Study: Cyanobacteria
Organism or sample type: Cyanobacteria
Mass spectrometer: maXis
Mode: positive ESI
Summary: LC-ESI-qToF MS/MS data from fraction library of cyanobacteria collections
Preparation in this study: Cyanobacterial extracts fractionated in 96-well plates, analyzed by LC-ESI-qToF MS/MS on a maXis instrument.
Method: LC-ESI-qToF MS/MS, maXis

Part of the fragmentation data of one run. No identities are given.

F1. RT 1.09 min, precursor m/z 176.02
90.48 225 | 97.99 504 | 98.49 76 | 99.49 225 | 101.00 129 | 107.00 657 | 107.50 74 | 108.00 87 | 108.49 101 | 109.00 56 | 116.00 528 | 117.00 87 | 125.01 62 | 129.49 89 | 134.95 78 | 137.00 1000 | 137.50 163 | 138.00 136 | 138.49 214 | 139.49 87 | 146.01 968 | 147.00 81

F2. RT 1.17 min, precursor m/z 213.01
90.48 208 | 90.98 89 | 97.99 214 | 98.98 70 | 99.49 325 | 107.00 204 | 107.50 66 | 108.49 141 | 116.00 234 | 127.51 68 | 129.99 87 | 137.00 1000 | 137.50 218 | 138.00 169 | 138.49 74 | 146.01 809 | 147.01 70 | 156.08 68 | 174.96 69 | 176.01 260 | 176.52 83 | 182.94 68

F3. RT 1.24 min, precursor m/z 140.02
90.48 293 | 90.98 91 | 97.99 1000 | 98.49 216 | 98.99 134 | 99.49 167 | 100.49 84 | 107.00 910 | 107.50 176 | 108.00 93 | 108.49 162 | 109.01 211 | 109.49 103 | 116.01 627 | 116.50 88 | 117.01 118 | 118.51 90 | 125.01 160 | 127.00 88 | 131.50 87 | 132.50 325 | 140.01 161

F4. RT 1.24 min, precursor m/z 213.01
50.90 67 | 90.48 135 | 97.99 110 | 99.49 119 | 107.00 384 | 107.50 73 | 108.49 72 | 109.00 65 | 116.01 209 | 125.99 64 | 134.98 72 | 135.05 73 | 137.00 1000 | 137.50 166 | 138.00 76 | 138.50 72 | 146.01 791 | 147.00 124 | 176.01 191 | 176.50 141 | 183.97 68 | 213.16 93

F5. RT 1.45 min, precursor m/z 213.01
90.48 190 | 98.00 308 | 99.49 387 | 107.00 425 | 108.49 105 | 116.01 336 | 117.00 100 | 124.28 100 | 135.05 102 | 136.83 109 | 137.00 664 | 137.10 105 | 138.00 98 | 138.50 145 | 146.01 1000 | 146.51 117 | 148.54 94 | 157.01 92 | 157.51 94 | 169.16 100 | 176.01 226 | 213.17 122

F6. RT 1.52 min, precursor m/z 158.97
90.48 197 | 97.97 49 | 97.99 1000 | 98.49 48 | 98.99 61 | 99.49 70 | 99.99 83 | 107.00 576 | 107.50 44 | 108.00 95 | 108.49 66 | 109.00 41 | 116.00 320 | 116.51 54 | 117.00 43 | 129.49 104 | 137.00 302 | 138.00 59 | 138.49 64 | 139.00 46 | 146.01 204

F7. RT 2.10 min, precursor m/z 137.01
90.48 564 | 91.48 81 | 97.99 1000 | 98.51 84 | 98.99 120 | 99.49 444 | 101.48 71 | 107.00 707 | 107.50 82 | 108.49 287 | 109.50 71 | 115.49 88 | 116.01 617 | 116.51 119 | 117.50 81 | 118.51 117 | 119.51 69 | 125.01 142 | 127.51 79 | 130.01 73 | 130.50 69 | 132.51 103

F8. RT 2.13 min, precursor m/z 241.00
88.93 66 | 107.00 99 | 116.96 61 | 144.04 89 | 147.00 65 | 150.95 71 | 156.89 68 | 160.99 61 | 161.95 66 | 162.97 1000 | 163.98 63 | 164.97 61 | 180.98 193 | 182.98 47 | 194.99 65 | 199.17 53 | 203.18 63 | 204.00 60 | 204.03 100 | 212.96 65 | 214.42 87

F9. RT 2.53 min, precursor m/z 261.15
128.77 107 | 132.04 90 | 142.97 88 | 146.00 88 | 149.08 85 | 153.03 88 | 162.97 230 | 178.95 118 | 179.96 130 | 181.96 87 | 185.12 132 | 186.96 88 | 188.09 94 | 190.94 88 | 194.00 102 | 197.71 95 | 197.98 92 | 216.97 95 | 242.71 102 | 244.97 90 | 259.11 152 | 261.13 1000

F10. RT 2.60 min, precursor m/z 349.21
155.11 76 | 162.12 78 | 191.02 71 | 192.91 108 | 194.00 86 | 195.95 73 | 201.00 71 | 239.16 76 | 253.43 110 | 257.97 71 | 268.03 121 | 269.94 99 | 273.95 87 | 291.93 74 | 299.41 80 | 308.97 78 | 323.40 87 | 332.95 78 | 347.15 74 | 349.12 74 | 349.18 1000 | 349.30 108

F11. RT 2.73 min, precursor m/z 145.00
90.48 207 | 97.99 710 | 98.06 106 | 104.01 99 | 105.98 582 | 106.48 122 | 106.98 349 | 107.00 718 | 108.00 252 | 108.49 163 | 109.10 181 | 110.00 96 | 113.00 106 | 113.99 98 | 114.99 1000 | 115.49 150 | 116.01 923 | 123.99 313 | 126.49 166 | 134.92 140 | 137.00 518 | 144.99 228

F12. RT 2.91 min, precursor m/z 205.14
85.96 72 | 115.98 58 | 120.04 57 | 124.47 60 | 126.03 67 | 134.96 62 | 137.00 61 | 140.46 60 | 146.00 62 | 146.03 58 | 162.97 607 | 167.81 55 | 170.92 65 | 178.12 470 | 180.98 191 | 191.06 74 | 196.13 100 | 197.17 69 | 203.12 72 | 205.06 56 | 205.13 1000 | 205.16 57
